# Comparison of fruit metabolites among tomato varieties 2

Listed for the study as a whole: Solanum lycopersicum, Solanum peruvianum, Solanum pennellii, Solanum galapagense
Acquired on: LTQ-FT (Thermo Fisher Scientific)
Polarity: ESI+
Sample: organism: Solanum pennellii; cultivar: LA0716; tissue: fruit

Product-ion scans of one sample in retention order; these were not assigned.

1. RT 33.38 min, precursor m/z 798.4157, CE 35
273.276 5
306.262 11
334.964 13
487.990 18
548.640 8
553.545 12
584.373 10
615.842 14
636.206 3
649.832 12
695.236 9
712.505 14
717.000 5
717.804 34
727.281 3
738.371 100
739.449 39
752.730 4
762.740 17
779.216 11
780.587 18

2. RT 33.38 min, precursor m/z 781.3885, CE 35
275.203 35
285.968 23
342.795 10
443.905 7
466.469 13
471.303 10
500.525 41
501.411 56
502.683 7
503.443 100
513.359 22
518.283 39
520.277 8
524.635 34
545.593 13
567.413 12
574.294 63
597.729 44
619.265 62
682.986 6
697.393 43
720.707 16
722.466 54
746.400 7

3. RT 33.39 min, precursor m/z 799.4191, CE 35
471.570 12
486.723 26
502.573 12
520.213 71
585.382 7
619.797 28
625.283 14
633.421 31
645.347 100
739.456 43
767.358 26
781.141 22

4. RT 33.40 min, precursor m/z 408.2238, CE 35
285.238 88
372.146 14
372.901 100

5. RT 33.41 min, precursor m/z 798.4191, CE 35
251.088 14
460.216 7
538.458 14
552.542 8
570.385 8
576.917 20
583.949 9
598.207 10
604.492 14
626.259 10
636.395 25
642.208 30
650.193 46
682.365 10
738.662 100
766.707 33
779.605 13
780.426 70
781.487 6

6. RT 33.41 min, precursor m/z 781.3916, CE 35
299.104 39
358.203 6
439.108 53
442.291 5
460.663 23
466.555 6
469.325 45
500.243 50
501.486 100
502.334 14
503.712 32
520.141 44
521.277 53
551.569 29
574.477 12
598.185 24
601.434 14
643.468 5
681.598 12
697.243 30
698.127 20
722.770 7
737.348 13
744.789 17
763.271 93
764.144 43

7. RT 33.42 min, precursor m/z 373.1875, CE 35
109.045 5
127.072 34
131.111 7
196.946 50
266.942 13
285.131 100

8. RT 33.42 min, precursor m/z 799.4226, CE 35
375.344 13
500.342 25
502.600 71
545.284 19
561.128 26
578.883 49
601.346 8
626.182 51
627.312 12
637.385 100
675.845 47
699.140 55
720.471 23
737.319 25
739.182 89
781.458 46

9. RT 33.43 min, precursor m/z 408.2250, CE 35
285.104 76
372.815 100

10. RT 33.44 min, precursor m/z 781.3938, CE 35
338.262 38
349.293 10
390.982 18
441.296 16
450.101 6
469.123 12
470.299 18
500.429 100
501.438 22
502.418 94
503.483 13
518.304 73
518.937 10
520.312 70
521.308 56
540.524 11
551.453 11
553.330 72
597.269 10
609.144 14
618.149 53
649.439 15
681.060 9
683.294 7
703.318 44
721.350 19
747.513 13
763.408 38

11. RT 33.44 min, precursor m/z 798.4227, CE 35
402.110 100
452.104 74
477.321 19
491.277 53
519.385 53
520.563 18
545.140 35
604.184 39
627.911 52
636.330 20
637.354 59
663.280 39
727.363 24
752.337 44
780.871 55

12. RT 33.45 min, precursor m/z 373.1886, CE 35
109.055 9
127.168 29
131.163 5
197.024 36
267.031 9
285.129 100

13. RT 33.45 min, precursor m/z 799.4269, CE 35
252.311 26
478.545 15
502.823 10
535.364 33
610.586 31
639.500 67
686.185 13
699.396 13
713.370 20
729.072 50
781.557 100

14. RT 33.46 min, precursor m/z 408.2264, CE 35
285.108 73
372.739 100

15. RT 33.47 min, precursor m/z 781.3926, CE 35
420.869 61
427.106 12
469.134 17
470.172 24
500.763 100
501.652 9
502.478 79
503.383 12
517.966 8
585.787 9
619.685 12
640.730 17
664.479 19
678.214 8
698.556 59
737.571 19
758.066 27
763.330 47

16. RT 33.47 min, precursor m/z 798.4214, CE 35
285.874 20
406.210 34
482.377 77
552.037 11
670.149 37
710.056 13
738.329 100
780.245 22
780.953 81

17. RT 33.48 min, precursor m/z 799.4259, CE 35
364.165 81
593.936 46
595.995 63
729.059 100
735.294 29
740.202 52

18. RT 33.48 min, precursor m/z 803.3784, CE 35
325.208 5
413.167 100

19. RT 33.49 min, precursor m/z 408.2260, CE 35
285.143 99
372.281 32
373.068 100

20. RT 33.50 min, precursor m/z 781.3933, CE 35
295.123 13
347.208 11
439.866 8
453.811 17
469.132 11
471.292 12
471.947 28
486.846 49
488.996 18
500.329 100
501.309 28
502.367 67
518.528 26
520.465 33
550.989 26
553.026 48
569.291 8
572.683 35
574.312 7
584.797 14
597.506 19
630.369 19
645.771 26
697.465 33
698.449 68
721.942 15
736.536 7
763.596 42

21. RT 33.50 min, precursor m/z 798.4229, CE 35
519.346 16
528.408 8
529.922 100
738.390 100
766.342 55

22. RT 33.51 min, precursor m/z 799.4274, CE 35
351.156 17
457.052 11
500.146 100
537.420 18
651.398 19
723.452 44
781.437 68

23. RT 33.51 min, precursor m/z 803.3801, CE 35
325.217 4
413.205 100

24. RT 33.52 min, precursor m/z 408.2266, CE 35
285.140 77
372.244 11
372.909 100

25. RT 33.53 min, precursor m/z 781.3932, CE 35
470.042 96
471.475 7
487.224 11
492.666 7
497.210 9
500.304 42
502.151 94
518.159 73
520.353 21
541.401 27
551.330 8
552.161 8
553.535 30
554.665 22
572.252 11
582.558 17
583.341 40
597.304 8
614.498 13
619.086 43
633.472 11
662.510 9
681.342 47
703.004 22
762.842 100
763.864 33

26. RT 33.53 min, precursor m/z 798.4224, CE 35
466.089 23
532.972 52
534.205 29
567.040 9
586.463 25
618.236 78
622.648 60
635.964 9
640.324 14
682.027 30
694.462 66
738.149 51
738.752 67
750.829 7
756.241 11
780.432 100

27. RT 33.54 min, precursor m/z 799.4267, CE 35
291.261 34
301.248 29
520.493 20
607.523 26
619.631 59
650.542 53
656.302 41
683.605 36
697.404 36
739.251 100
755.136 69
781.444 22
782.769 37

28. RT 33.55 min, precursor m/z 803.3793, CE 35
413.281 100
607.679 8
673.056 5
680.670 4
729.603 30
736.975 4
738.521 3
743.409 14
753.306 6
786.784 4

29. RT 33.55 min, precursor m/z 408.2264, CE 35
285.113 82
372.089 12
372.925 100

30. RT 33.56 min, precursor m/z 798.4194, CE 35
340.412 7
348.323 7
381.652 25
449.234 6
469.353 15
500.221 11
539.588 11
553.980 55
568.711 15
572.332 7
580.729 19
600.219 21
651.538 36
738.294 17
739.590 16
745.473 6
756.352 16
779.508 24
780.522 100

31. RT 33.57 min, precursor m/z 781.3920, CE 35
255.172 45
389.376 7
396.175 39
439.168 18
499.589 28
500.469 100
502.256 37
502.880 34
518.226 69
520.626 79
582.400 24
597.565 11
619.392 88
625.204 18
689.773 29
697.597 28
733.474 18
736.596 58
763.123 61

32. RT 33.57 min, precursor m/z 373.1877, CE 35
108.984 6
127.150 26
131.082 3
164.132 4
197.046 34
266.733 5
285.069 100

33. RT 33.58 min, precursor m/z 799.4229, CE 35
332.377 19
375.133 32
402.931 29
469.018 19
515.292 60
517.436 100
539.313 23
595.474 17
604.038 90
627.338 29
659.543 78
681.462 35
695.927 33
714.030 21
725.428 59
726.118 17
739.575 32
755.737 73
781.489 14

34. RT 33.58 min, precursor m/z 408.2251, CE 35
285.119 79
372.166 14
372.997 100

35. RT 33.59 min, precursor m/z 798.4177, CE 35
396.423 3
437.416 4
486.250 6
515.526 4
587.971 20
593.932 4
605.869 13
619.650 37
700.499 10
706.233 35
711.326 10
738.564 51
740.629 18
755.341 6
762.378 9
765.814 6
780.350 100

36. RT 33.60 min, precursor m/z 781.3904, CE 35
425.365 12
435.231 9
439.088 11
469.289 26
485.198 11
500.202 58
500.958 20
502.414 100
508.439 16
518.557 13
519.409 36
520.506 48
541.813 12
552.285 38
597.374 20
597.987 21
662.379 12
679.457 13
691.084 17
693.884 9
694.661 9
697.446 13
703.104 10
705.054 25
707.315 37
721.117 25
761.534 37
764.393 23

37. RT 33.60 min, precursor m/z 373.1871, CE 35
109.090 8
127.064 25
130.955 7
197.003 28
266.910 13
285.103 100
355.396 9

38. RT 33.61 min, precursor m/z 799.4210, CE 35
361.422 43
398.467 16
409.404 24
425.974 22
448.699 56
468.995 22
519.515 19
556.643 13
572.238 9
635.556 18
734.041 42
739.585 80
753.610 10
767.707 15
781.537 100
790.168 85

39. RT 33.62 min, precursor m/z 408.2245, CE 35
285.165 72
372.800 100
390.464 4

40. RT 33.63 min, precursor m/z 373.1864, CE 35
109.148 5
127.104 33
164.073 4
197.086 39
214.999 5
266.926 13
285.176 100
312.293 3

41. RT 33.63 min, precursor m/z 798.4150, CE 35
396.218 28
496.022 15
502.437 8
530.254 18
534.692 12
536.397 22
547.533 24
548.653 27
554.244 13
576.540 4
609.649 24
618.309 23
624.654 19
636.419 45
657.447 21
670.629 30
673.158 8
697.673 5
708.891 24
724.721 16
738.574 75
743.746 48
755.358 13
756.256 24
779.383 5
780.498 100
781.697 8

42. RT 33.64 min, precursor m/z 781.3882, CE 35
297.209 6
365.259 14
425.383 16
469.104 6
471.348 48
494.476 14
500.987 21
502.333 98
510.057 11
518.360 100
519.255 27
520.229 14
561.175 28
568.397 16
573.503 8
581.288 5
583.396 72
597.305 25
619.799 33
638.524 6
668.795 13
669.707 65
671.563 8
681.099 20
688.924 11
698.583 20
711.146 14
763.225 17

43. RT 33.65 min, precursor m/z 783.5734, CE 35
440.312 11
447.181 10
502.202 94
503.049 100
503.847 3
520.364 70
521.443 27
554.092 65
559.250 26
600.534 5
621.745 5
654.468 12
701.269 6
723.378 13
738.589 12
765.447 66

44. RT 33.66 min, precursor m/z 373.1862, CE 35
131.082 4
164.203 8
196.995 34
215.129 5
267.018 9
285.108 100
355.389 11

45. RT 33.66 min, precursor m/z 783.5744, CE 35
441.540 5
473.269 20
502.248 63
503.391 45
520.352 100
521.268 63
541.136 4
553.573 32
576.272 31
600.127 27
621.113 9
631.443 18
639.335 36
640.402 12
684.867 5
730.562 38
765.427 12

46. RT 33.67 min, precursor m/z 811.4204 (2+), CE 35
308.239 3
666.250 14
667.054 4
680.245 51
681.020 17
722.959 17
728.195 6
736.778 100
737.484 28
788.569 24
793.610 9
794.592 3
802.221 3
995.431 4
1065.418 5
1066.488 6
1164.480 9
1165.553 19
1166.456 5
1221.716 4
1222.503 6
1223.499 4

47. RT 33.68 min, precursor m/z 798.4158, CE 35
252.945 11
305.961 12
310.379 19
336.151 15
337.260 20
396.326 15
474.442 19
499.314 10
502.439 28
519.394 62
549.092 15
559.166 11
565.435 11
580.005 22
583.493 17
587.301 14
635.901 57
682.344 16
687.821 36
706.619 15
717.687 31
734.458 22
738.366 100
739.341 30
740.208 11
769.424 15
780.122 42
780.736 24

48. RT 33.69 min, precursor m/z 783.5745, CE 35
281.021 10
306.781 15
498.050 31
502.467 100
503.301 17
520.260 55
521.520 47
544.046 12
551.409 6
567.118 7
571.626 30
586.532 4
589.223 8
599.448 4
613.233 6
621.499 7
652.075 24
709.543 52
723.302 18
739.314 27
765.699 46

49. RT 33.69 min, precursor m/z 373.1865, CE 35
109.116 6
127.051 26
164.103 12
196.992 50
266.917 13
285.157 100
312.283 7
329.260 3
355.042 13
356.141 4
358.137 8

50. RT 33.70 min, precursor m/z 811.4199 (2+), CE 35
666.210 9
666.915 5
680.338 48
722.805 10
723.456 5
728.073 4
736.916 100
737.895 5
788.470 18
793.591 6
1066.536 5
1164.497 7
1165.528 14
1166.457 3
1221.600 4
1222.499 7

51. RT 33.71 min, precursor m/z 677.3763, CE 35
301.152 80
328.859 42
331.108 94
347.198 13
351.356 15
425.324 11
429.308 19
445.153 15
453.093 24
461.528 14
490.423 10
508.453 28
515.395 100
516.862 7
522.160 6
534.246 26
568.209 33
573.627 10
581.302 55
585.531 12
586.399 15
599.633 11
601.567 10
609.557 5
621.460 9
657.388 37
659.517 21
